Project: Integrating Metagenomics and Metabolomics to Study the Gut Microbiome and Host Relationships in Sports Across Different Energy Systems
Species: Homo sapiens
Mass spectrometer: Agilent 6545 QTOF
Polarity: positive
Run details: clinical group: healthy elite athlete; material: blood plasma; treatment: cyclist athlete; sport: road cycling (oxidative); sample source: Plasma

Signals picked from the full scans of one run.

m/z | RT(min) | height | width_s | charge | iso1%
1069.588 | 11.39 | 1.6e3 | 4 | - | -
783.336 | 11.39 | 1.5e3 | 5 | - | -
1093.601 | 11.39 | 1.5e3 | 4 | - | -
1090.591 | 11.39 | 1.4e3 | 4 | - | -
494.323 | 11.39 | 1.4e3 | 8 | - | -
757.558 | 11.39 | 1.3e3 | 20 | - | -
523.299 | 11.40 | 9.1e3 | 4 | - | -
1080.564 | 11.40 | 9.0e3 | 6 | 1 | 64
770.465 | 11.40 | 7.8e3 | 4 | 2 | 124
1074.596 | 11.40 | 6.2e3 | 4 | 1 | 63
754.991 | 11.40 | 6.0e3 | 4 | 2 | 100
524.300 | 11.40 | 6.0e3 | 7 | 2 | 50
1029.628 | 11.40 | 5.9e3 | 4 | - | -
1035.639 | 11.40 | 4.9e3 | 4 | 1 | 81
258.110 | 11.40 | 4.9e3 | 5 | - | -
772.468 | 11.40 | 4.6e3 | 4 | 2 | 85
841.342 | 11.40 | 4.5e3 | 6 | 1 | 46
515.313 | 11.40 | 4.4e3 | 4 | 2 | 73
613.419 | 11.40 | 4.2e3 | 4 | - | -
580.292 | 11.40 | 3.9e3 | 6 | - | -
507.325 | 11.40 | 3.7e3 | 4 | 2 | 52
525.300 | 11.40 | 3.6e3 | 4 | - | -
564.314 | 11.40 | 3.5e3 | 6 | 1 | 37
803.978 | 11.40 | 3.0e3 | 4 | - | -
1091.599 | 11.40 | 2.5e3 | 4 | - | -
765.986 | 11.40 | 2.4e3 | 4 | 2 | 80
578.254 | 11.40 | 2.3e3 | 7 | - | -
600.264 | 11.40 | 2.0e3 | 5 | - | -
95.086 | 11.40 | 1.7e3 | 8 | - | -
823.332 | 11.40 | 1.5e3 | 6 | - | -
863.324 | 11.40 | 1.4e3 | 6 | - | -
567.263 | 11.40 | 1.4e3 | 7 | - | -
1042.590 | 11.40 | 1.3e3 | 4 | - | -
459.249 | 11.42 | 5.2e3 | 6 | 1 | 30
579.263 | 11.42 | 3.0e3 | 7 | 1 | 52
663.245 | 11.42 | 2.7e3 | 7 | 1 | 34
805.320 | 11.42 | 2.0e3 | 7 | - | -
567.307 | 11.42 | 1.6e3 | 9 | - | -
256.003 | 11.42 | 1.4e3 | 6 | - | -
588.235 | 11.42 | 1.4e3 | 6 | - | -
585.230 | 11.43 | 5.1e3 | 7 | 1 | 38
780.553 | 11.43 | 3.8e3 | 29 | 1 | 65
618.248 | 11.43 | 3.5e3 | 7 | - | -
555.294 | 11.43 | 2.8e3 | 6 | - | -
616.287 | 11.43 | 2.7e3 | 4 | - | -
634.291 | 11.43 | 2.6e3 | 4 | - | -
606.297 | 11.43 | 2.1e3 | 7 | - | -
1041.686 | 11.43 | 1.8e3 | 5 | - | -
653.216 | 11.43 | 1.8e3 | 7 | - | -
568.338 | 11.45 | 6.8e3 | 6 | - | -
805.557 | 11.45 | 2.2e3 | 10 | - | -
584.313 | 11.45 | 1.9e3 | 3 | - | -
327.078 | 11.45 | 1.9e3 | 3 | - | -
437.376 | 11.45 | 1.3e3 | 4 | - | -
118.086 | 11.47 | 9.1e3 | 15 | - | -
808.586 | 11.47 | 7.1e3 | 30 | - | -
135.044 | 11.47 | 4.5e3 | 29 | - | -
105.034 | 11.47 | 1.3e3 | 10 | - | -
338.343 | 11.48 | 4.6e3 | 14 | - | -
608.309 | 11.48 | 1.6e3 | 3 | - | -
568.428 | 11.48 | 1.3e3 | 11 | - | -
93.956 | 11.48 | 1.3e3 | 11 | - | -
592.338 | 11.50 | 4.5e3 | 5 | - | -
413.306 | 11.50 | 3.1e3 | 4 | - | -
474.358 | 11.50 | 2.4e3 | 4 | - | -
395.295 | 11.50 | 1.9e3 | 4 | - | -
605.309 | 11.52 | 3.0e3 | 5 | - | -
119.087 | 11.52 | 2.6e3 | 8 | - | -
344.354 | 11.52 | 1.9e3 | 4 | - | -
194.118 | 11.53 | 4.2e3 | 28 | - | -
179.143 | 11.53 | 2.1e3 | 3 | - | -
369.352 | 11.53 | 1.5e3 | 16 | - | -
135.080 | 11.53 | 1.4e3 | 11 | - | -
689.560 | 11.53 | 1.4e3 | 21 | - | -
209.154 | 11.55 | 1.7e3 | 6 | - | -
256.301 | 11.55 | 1.4e3 | 12 | - | -
75.945 | 11.57 | 6.1e3 | 29 | - | -
339.291 | 11.57 | 2.1e3 | 5 | - | -
117.936 | 11.57 | 1.6e3 | 6 | - | -
211.133 | 11.58 | 4.9e3 | 4 | - | -
121.102 | 11.58 | 1.8e3 | 9 | - | -
476.276 | 11.60 | 8.8e3 | 4 | - | -
436.283 | 11.60 | 6.6e3 | 4 | - | -
282.280 | 11.60 | 4.2e3 | 4 | - | -
191.086 | 11.60 | 4.1e3 | 4 | - | -
510.213 | 11.60 | 3.2e3 | 4 | - | -
804.552 | 11.62 | 4.5e3 | 22 | - | -
313.293 | 11.62 | 2.9e3 | 10 | - | -
363.291 | 11.62 | 2.6e3 | 5 | - | -
807.572 | 11.62 | 2.0e3 | 18 | - | -
249.185 | 11.63 | 5.2e3 | 6 | - | -
536.297 | 11.63 | 4.2e3 | 9 | - | -
402.357 | 11.65 | 8.7e3 | 9 | 1 | 33
949.628 | 11.65 | 4.1e3 | 4 | 1 | 59
1031.632 | 11.65 | 3.4e3 | 6 | - | -
540.307 | 11.65 | 2.7e3 | 9 | - | -
366.662 | 11.65 | 2.0e3 | 5 | - | -
550.261 | 11.65 | 1.9e3 | 8 | 1 | 52
1030.122 | 11.65 | 1.9e3 | 6 | - | -
256.004 | 11.65 | 1.5e3 | 5 | - | -
